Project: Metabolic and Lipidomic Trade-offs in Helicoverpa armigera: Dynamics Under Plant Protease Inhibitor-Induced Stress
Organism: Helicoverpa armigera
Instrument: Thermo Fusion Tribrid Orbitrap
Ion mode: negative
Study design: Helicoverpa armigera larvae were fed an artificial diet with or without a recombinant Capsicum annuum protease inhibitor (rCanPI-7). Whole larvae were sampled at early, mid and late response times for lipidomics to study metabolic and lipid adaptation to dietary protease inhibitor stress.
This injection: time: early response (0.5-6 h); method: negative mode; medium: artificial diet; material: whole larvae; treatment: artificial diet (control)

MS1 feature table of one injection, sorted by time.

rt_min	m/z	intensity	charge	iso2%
2.66	702.312	1.5e4	-	-
2.66	816.577	1.5e4	-	-
2.66	1062.601	1.5e4	-	-
2.66	1042.534	1.4e4	-	-
2.66	658.327	1.2e4	-	-
2.66	1053.572	1.1e4	-	-
2.66	492.269	1.1e4	-	-
2.66	984.553	9.7e3	-	-
2.66	1096.574	9.5e3	-	-
2.69	628.228	2.0e4	1	-
2.69	1111.521	1.9e4	1	-
2.69	574.256	1.6e4	-	-
2.69	596.238	1.2e4	-	-
2.69	536.235	1.2e4	-	-
2.69	591.350	1.2e4	-	-
2.69	816.486	1.1e4	1	-
2.69	419.302	1.0e4	-	-
2.72	506.289	2.9e4	1	-
2.72	696.215	1.7e4	-	-
2.72	609.330	1.6e4	-	-
2.72	554.274	1.6e4	-	-
2.72	675.227	1.5e4	-	-
2.72	590.316	1.3e4	-	-
2.72	560.337	1.3e4	-	-
2.72	442.167	1.2e4	-	-
2.72	270.779	1.2e4	-	-
2.72	1121.557	9.0e3	-	-
2.75	365.231	1.5e4	-	-
2.75	561.257	1.4e4	-	-
2.75	898.251	1.2e4	-	-
2.75	716.280	1.2e4	-	-
2.75	878.186	1.2e4	-	-
2.75	758.265	1.1e4	-	-
2.75	658.246	1.1e4	1	-
2.75	433.218	1.1e4	-	-
2.78	768.293	6.9e4	1	9
2.78	520.304	4.9e4	1	-
2.78	534.237	3.6e4	-	-
2.78	602.224	2.8e4	1	33
2.78	622.289	2.7e4	1	-
